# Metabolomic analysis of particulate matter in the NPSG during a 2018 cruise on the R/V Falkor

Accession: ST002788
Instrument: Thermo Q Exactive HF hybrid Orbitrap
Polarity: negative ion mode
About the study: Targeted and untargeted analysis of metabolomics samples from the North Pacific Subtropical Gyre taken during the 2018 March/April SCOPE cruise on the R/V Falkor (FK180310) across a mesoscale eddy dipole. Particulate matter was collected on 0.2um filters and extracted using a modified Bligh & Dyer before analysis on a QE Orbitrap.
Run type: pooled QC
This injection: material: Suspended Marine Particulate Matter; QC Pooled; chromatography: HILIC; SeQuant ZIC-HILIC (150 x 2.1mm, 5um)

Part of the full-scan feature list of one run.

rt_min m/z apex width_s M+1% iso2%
9.28 331.480 1.2e5 17 - -
9.28 357.982 1.2e5 16 - -
9.28 127.942 1.0e5 15 - -
9.28 661.330 9.0e4 5 - -
9.28 640.332 8.5e4 11 - -
9.28 384.483 8.4e4 12 - -
9.28 358.980 8.4e4 17 - -
9.28 407.989 8.2e4 21 - -
9.28 787.000 7.4e4 9 - -
9.28 491.488 7.3e4 19 - -
9.28 408.988 6.6e4 16 43 -
9.28 799.344 6.6e4 7 - -
9.28 551.329 6.0e4 10 - -
9.28 836.342 5.8e4 6 - -
9.28 569.995 5.8e4 21 - -
9.28 732.000 5.7e4 12 - -
9.28 657.335 5.5e4 11 - -
9.28 818.343 5.3e4 9 - -
9.28 445.322 4.9e4 16 - -
9.28 820.339 4.6e4 13 - -
9.28 604.331 4.5e4 6 - -
9.28 644.326 4.3e4 12 - -
9.28 545.490 4.2e4 20 - -
9.28 691.339 3.5e4 5 - -
9.28 768.669 2.9e4 9 - -
9.28 231.952 2.9e4 8 - -
9.28 805.332 2.9e4 8 - -
9.28 756.505 2.6e4 10 - -
9.29 838.006 3.5e5 13 - -
9.29 128.998 1.8e5 5 - -
9.29 354.986 1.8e5 21 - -
9.29 695.999 1.6e5 12 - -
9.29 250.976 1.6e5 21 - -
9.29 409.986 1.5e5 13 - -
9.29 91.966 1.3e5 21 - -
9.29 246.982 1.3e5 19 - -
9.29 130.995 1.2e5 5 - -
9.29 622.997 1.0e5 8 - -
9.29 299.986 9.4e4 20 - -
9.29 642.330 7.9e4 9 - -
9.29 516.992 7.5e4 12 - -
9.29 488.493 7.3e4 13 - -
9.29 411.983 6.3e4 16 - -
9.29 841.002 5.9e4 19 115 -
9.29 819.007 5.6e4 7 - -
9.29 676.335 5.6e4 6 - -
9.29 624.662 5.6e4 8 134 -
9.29 252.973 5.6e4 18 - -
9.29 438.485 5.6e4 11 - -
9.29 766.671 5.4e4 9 - -
9.29 692.005 4.9e4 17 - -
9.29 821.005 4.9e4 15 - -
9.29 349.996 3.9e4 4 - -
9.29 804.668 3.8e4 9 - -
9.29 481.988 3.7e4 4 - -
9.29 588.661 3.6e4 14 - -
9.29 300.984 2.9e4 18 - -
9.29 479.991 2.8e4 6 - -
9.31 330.482 1.9e5 21 - -
9.31 515.993 1.0e5 19 - -
9.31 785.669 8.5e4 10 - -
9.31 551.994 8.1e4 10 - -
9.31 802.006 7.9e4 9 - -
9.31 62.984 7.9e4 31 - -
9.31 804.003 7.1e4 11 - -
9.31 730.003 7.0e4 14 - -
9.31 782.340 5.9e4 12 - -
9.31 757.503 5.4e4 10 63 77
9.31 838.339 5.2e4 13 - -
9.31 599.492 5.0e4 13 59 -
9.31 135.029 4.9e4 11 - -
9.31 675.669 4.8e4 17 - -
9.31 128.515 4.7e4 9 - -
9.31 237.003 4.5e4 5 - -
9.31 352.989 4.2e4 13 - -
9.31 553.326 3.6e4 16 - -
9.31 514.661 3.4e4 10 - -
9.31 692.638 3.1e4 6 - -
9.31 496.328 2.9e4 12 - -
9.33 162.838 4.7e5 4 - -
9.33 148.863 4.2e5 31 - -
9.33 160.841 4.1e5 5 - -
9.33 677.000 9.5e4 14 43 -
9.33 544.492 5.0e4 22 - -
9.33 130.504 4.9e4 12 - -
9.33 781.010 4.7e4 13 - -
9.33 459.994 3.5e4 9 - -
9.33 130.967 2.8e4 4 - -
9.34 130.860 7.8e4 22 - -
9.34 61.978 3.7e4 15 - -
9.34 128.814 3.6e4 6 - -
9.37 571.992 3.4e4 20 - -
9.39 150.860 5.1e4 25 - -
9.39 60.869 2.4e4 5 - -
9.40 88.003 9.1e4 48 - -
9.40 93.922 3.7e4 19 - -
9.42 63.991 1.3e5 49 - -
9.42 128.864 6.8e4 15 - -
9.42 131.274 6.7e4 20 - -
9.42 129.268 5.1e4 19 - -
